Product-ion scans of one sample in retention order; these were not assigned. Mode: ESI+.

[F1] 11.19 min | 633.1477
75.0418/465; 80.9479/446; 87.0387/651; 116.0782/502; 159.1360/390; 164.9227/483; 166.1254/576; 175.1313/428; 184.9492/390; 195.1438/520; 207.0358/465; 211.0119/409; 215.1595/558; 215.9833/502; 223.0637/706; 224.0546/781; 225.0578/539; 226.0414/446; 286.0134/446; 299.0540/1301; 301.0587/1078; 357.0391/390; 357.0789/409; 361.0276/613; 371.0984/1617; 372.1116/1319; 373.0943/1468; 390.2498/428; 447.1109/1003; 447.2934/669; 467.8100/502; 475.1940/446; 578.4208/465; 619.8984/520; 631.5287/428; 633.1507/9999

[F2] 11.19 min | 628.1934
99.0789/896; 115.0738/896; 117.0788/896; 117.0898/860; 147.0646/896; 149.0501/1255; 184.8815/1075; 207.0316/1936; 223.0617/3298; 224.0567/2114; 225.0418/2365; 226.0356/932; 268.0012/860; 269.0389/860; 278.9658/896; 281.0504/3154; 283.0281/860; 285.0103/1720; 286.0399/860; 297.0796/1111; 299.0694/2510; 300.0532/860; 355.0696/6059; 356.0710/3513; 357.0562/2510; 359.0356/825; 371.0584/896; 371.1010/9999; 372.0993/4731; 373.1086/1075; 374.0916/1362; 389.1077/1255; 429.0883/1899; 445.1261/3584; 594.1519/2079; 607.5294/1362

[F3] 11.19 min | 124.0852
123.0905/2148; 123.9611/296; 124.0838/9999

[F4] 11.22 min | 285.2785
82.9436/860; 85.1003/995; 89.0597/814; 117.0908/1041; 121.0827/1177; 159.1392/995; 199.1136/769; 211.8814/633; 226.0322/679; 228.1971/814; 229.2169/1041; 235.8931/814; 261.2267/814; 265.2544/950; 281.9034/724; 285.2805/9999

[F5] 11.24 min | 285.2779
89.0585/840; 96.9196/672; 103.0726/1135; 111.0760/1050; 117.9561/588; 127.0942/966; 143.1038/1387; 168.0442/1008; 197.0787/840; 201.1927/1008; 202.8063/630; 226.0610/1008; 233.8995/756; 263.0593/924; 268.2270/882; 279.8902/924; 285.2786/9999

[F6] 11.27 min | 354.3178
79.0087/599; 89.0376/466; 97.0090/576; 113.0747/576; 129.0756/554; 148.0731/488; 200.8784/333; 210.0415/399; 225.2217/443; 245.2303/576; 286.2642/355; 295.0833/333; 295.2710/953; 306.8686/443; 311.2422/776; 313.2927/1640; 314.0854/288; 314.1922/510; 314.2910/820; 314.3377/244; 329.2756/443; 331.2649/665; 331.2999/4411; 332.3202/1108; 333.3034/820; 336.2227/488; 343.6924/466; 349.3119/687; 349.8377/599; 350.3150/532; 351.8378/488; 354.3190/9999

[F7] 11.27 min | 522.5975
80.9525/130; 161.9806/145; 170.0881/104; 189.0063/124; 208.9125/109; 242.2693/124; 268.3016/119; 270.3199/130; 314.7557/83; 338.1806/145; 357.9232/109; 469.8118/83; 483.7725/62; 517.1504/62; 519.4260/57; 522.5959/9999

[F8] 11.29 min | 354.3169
85.0138/673; 89.0398/852; 117.0711/1121; 196.8555/897; 219.1755/852; 256.2627/852; 296.1320/718; 299.2573/942; 329.8807/1300; 331.2985/6816; 332.3095/1031; 333.3086/1570; 349.3270/762; 354.3180/9999

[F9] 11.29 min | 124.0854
107.0559/543; 124.0858/9999

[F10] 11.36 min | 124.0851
115.9636/1031; 124.0854/9999

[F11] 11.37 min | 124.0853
123.0833/311; 124.0421/525; 124.0858/9999

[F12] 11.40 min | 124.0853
123.1186/1220; 124.0851/9999

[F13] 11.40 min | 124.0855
107.0603/450; 124.0850/9999

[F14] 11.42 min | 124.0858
115.9637/517; 124.0850/9999

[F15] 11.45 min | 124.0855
83.0596/709; 84.0622/545; 124.0857/9999

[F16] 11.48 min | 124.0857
115.9593/1389; 124.0856/9999

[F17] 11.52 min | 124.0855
115.9621/514; 124.0864/9999

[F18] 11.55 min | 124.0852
123.0910/421; 123.9602/1158; 124.0457/632; 124.0854/9999

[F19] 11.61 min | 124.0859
83.0594/392; 124.0862/9999

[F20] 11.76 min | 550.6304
117.0903/181; 145.0998/94; 162.0515/181; 168.0417/134; 190.8916/196; 256.1215/126; 256.8250/353; 264.2522/173; 268.2629/236; 270.3055/157; 296.3306/165; 298.3466/306; 299.3578/141; 340.9720/102; 381.7895/204; 418.8571/126; 433.8398/157; 465.6586/157; 482.9369/236; 509.8167/141; 534.5630/228; 547.3517/196; 547.4894/126; 548.3835/141; 548.5336/291; 550.6275/9999

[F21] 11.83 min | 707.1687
81.0295/693; 89.0546/673; 101.0576/515; 117.0912/1109; 159.1318/495; 175.1334/1346; 177.1167/654; 207.0314/633; 209.1364/554; 225.0417/515; 227.0327/535; 235.1547/554; 285.0094/713; 292.8633/614; 300.0725/832; 308.9644/574; 313.8865/990; 345.0225/495; 355.0656/693; 356.0654/772; 357.0571/614; 359.0295/535; 372.1126/554; 373.1021/1168; 382.7173/594; 391.3285/554; 429.0967/515; 431.0933/871; 447.1148/574; 448.1159/732; 481.3021/495; 513.3445/554; 619.6352/654; 648.0047/752; 705.5240/614; 707.1706/9999

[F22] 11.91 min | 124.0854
84.0583/352; 124.0848/9999

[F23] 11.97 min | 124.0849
96.0515/266; 124.0851/9999

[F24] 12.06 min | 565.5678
89.0587/365; 111.1139/327; 119.0836/378; 147.0586/239; 165.0495/390; 173.0666/214; 223.0581/214; 243.2113/252; 281.2954/894; 282.2816/3803; 282.3232/353; 283.2711/214; 283.2983/302; 285.2216/214; 299.3049/1688; 300.3134/302; 301.2587/227; 308.6674/252; 309.3255/504; 309.3685/214; 310.3106/4521; 311.3199/768; 312.3231/466; 315.9159/227; 327.3338/970; 328.3463/529; 333.8027/365; 355.8824/302; 398.1480/239; 524.9879/252; 534.4861/252; 545.5013/315; 548.5036/491; 562.3561/315; 563.4788/416; 565.5675/9999

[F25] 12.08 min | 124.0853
84.0428/384; 107.0576/252; 115.9647/424; 124.0852/9999

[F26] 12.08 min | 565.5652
87.0334/249; 89.0590/210; 99.0782/218; 269.2407/210; 281.2944/996; 282.2793/4738; 283.2823/482; 299.3038/662; 309.3231/1128; 310.3099/4545; 311.3146/350; 327.3369/607; 375.3259/202; 415.1619/202; 509.0120/233; 529.3095/311; 563.3900/257; 565.5698/9999

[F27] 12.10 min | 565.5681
281.2945/986; 282.2796/6166; 283.2811/717; 299.3045/681; 301.3062/317; 309.3266/867; 310.3103/6142; 311.3131/1273; 327.3354/1052; 328.3412/412; 563.4610/275; 565.5663/9999

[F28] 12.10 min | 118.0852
117.9572/3515; 118.0844/9999

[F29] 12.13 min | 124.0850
123.0891/1099; 124.0854/9999; 124.3417/301

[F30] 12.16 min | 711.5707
87.0438/180; 108.0840/270; 115.0790/194; 117.0895/1163; 137.1049/346; 166.1274/533; 173.1137/457; 175.1326/450; 185.0546/270; 190.9014/208; 195.1509/208; 195.8010/256; 207.1469/201; 233.1737/436; 242.1574/235; 273.1797/215; 291.2169/180; 303.1935/194; 320.7415/194; 326.2288/284; 415.9251/180; 416.2540/215; 448.7927/194; 496.3228/325; 496.8266/180; 497.3569/298; 536.4736/298; 549.3965/187; 586.4490/194; 595.1338/208; 597.4380/215; 648.0546/180; 652.4361/194; 655.7169/215; 672.4353/221; 711.5751/9999

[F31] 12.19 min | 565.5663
281.2947/903; 282.2789/5258; 283.2817/1122; 299.3042/967; 309.3258/946; 310.3100/5126; 311.3098/1044; 327.3351/740; 328.3408/369; 563.4618/243; 565.5662/9999

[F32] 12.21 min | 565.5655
281.2946/1296; 282.2787/7055; 283.2829/1417; 299.3048/1052; 309.3252/1332; 310.3090/7177; 311.3138/1192; 327.3371/1439; 328.3410/313; 565.5662/9999

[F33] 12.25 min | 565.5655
281.2939/1088; 282.2787/6645; 283.2801/1352; 299.3051/1518; 309.3255/1101; 310.3097/7358; 311.3141/1258; 327.3369/1470; 328.3358/352; 565.5670/9999

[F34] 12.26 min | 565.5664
281.2948/854; 282.2783/6752; 283.2798/1449; 299.3050/1662; 300.3102/289; 309.3237/815; 310.3098/6274; 311.3134/1246; 327.3361/1218; 328.3439/312; 565.5665/9999

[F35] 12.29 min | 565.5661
281.2949/1577; 282.2789/7441; 283.2812/1611; 299.3053/1600; 309.3267/1415; 310.3105/7797; 311.3150/1560; 327.3360/998; 565.5671/9999

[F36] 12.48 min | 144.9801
85.0338/1000; 102.0517/739; 104.0424/870; 121.8597/739; 121.9655/8564; 122.1033/478; 133.9581/826; 144.9812/9999

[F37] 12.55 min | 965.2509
149.0403/1169; 221.0818/1452; 222.0856/886; 225.0426/1393; 239.0935/5078; 240.0941/1665; 241.0927/661; 266.9978/1051; 281.0521/2077; 282.0446/626; 285.0074/1311; 295.0993/2680; 296.0939/638; 299.0602/6161; 301.0606/2314; 355.0701/7192; 356.0715/1983; 357.0723/1700; 358.0639/992; 359.0272/2396; 360.0276/1193; 361.0284/791; 369.1218/1534; 370.1201/803; 373.0820/815; 415.0386/921; 429.0890/9999; 430.0913/2668; 431.0869/2597; 432.0907/779; 443.1502/779; 503.1064/7333; 504.1068/3801; 505.0960/1488; 910.2842/779; 963.7052/2585

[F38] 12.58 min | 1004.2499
99.0856/406; 223.0601/458; 224.0692/728; 225.0430/666; 225.0658/707; 266.9982/406; 281.0448/437; 285.0116/978; 297.0837/416; 299.0588/1612; 300.0694/666; 301.0609/385; 326.9883/478; 342.0199/437; 355.0704/2081; 356.0707/624; 357.0619/812; 359.0315/614; 360.0263/1020; 371.0981/2029; 372.1066/1290; 373.1038/2445; 429.0916/1051; 431.0898/770; 445.0650/437; 445.1182/770; 446.1143/416; 447.1156/1769; 503.1252/510; 505.0998/500; 595.1785/395; 944.6179/478; 965.2612/707; 1000.2762/707; 1001.2900/624; 1004.2465/9999

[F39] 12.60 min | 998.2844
137.0934/1136; 149.0369/1553; 150.0734/1401; 207.0355/1628; 223.0589/1590; 225.0418/5039; 265.0228/1666; 266.9957/2273; 281.0148/1136; 285.0100/6703; 297.0726/1174; 299.0606/9921; 299.1035/1136; 300.0554/2235; 341.0115/1326; 342.9777/1288; 344.9751/1780; 355.0280/1174; 355.0728/7953; 356.0632/1817; 357.0628/2008; 358.0618/1894; 358.7174/1288; 359.0211/3144; 360.0166/1212; 371.1019/9999; 372.0946/3105; 429.0858/2878; 430.1021/1250; 431.0740/1553; 445.1174/2462; 503.1035/2046; 729.5064/1136; 837.2609/1401; 866.9681/1326; 998.2952/1288

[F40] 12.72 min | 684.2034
108.0840/1571; 115.0775/1141; 117.0905/1031; 118.0934/724; 147.0628/798; 149.0432/1166; 150.0436/1043; 167.0544/1717; 175.1314/1448; 221.0834/1399; 223.0598/760; 225.0377/1116; 233.1757/1693; 234.8320/798; 239.0973/1730; 281.0476/736; 291.2168/785; 299.0608/1681; 341.0188/1031; 342.0219/736; 342.9915/822; 343.0169/736; 355.0674/3142; 356.0666/1104; 357.0652/736; 359.0242/4062; 360.0276/2147; 429.0891/5620; 430.0869/1251; 431.0846/1828; 511.3414/760; 680.9658/822; 681.2117/1019; 681.5552/1742; 682.5608/871; 684.1989/9999

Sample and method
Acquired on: maXis
Study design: Standards and controls accompanying a study of the metabolome of Belizean sediment. The runs include pure compound standards, a resin blank and sediment extracts made with different solvents.
Material: brefeldin A
Run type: standard
Method: maXis
Title: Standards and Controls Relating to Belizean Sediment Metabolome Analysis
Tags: Sediment metabolome
Accession: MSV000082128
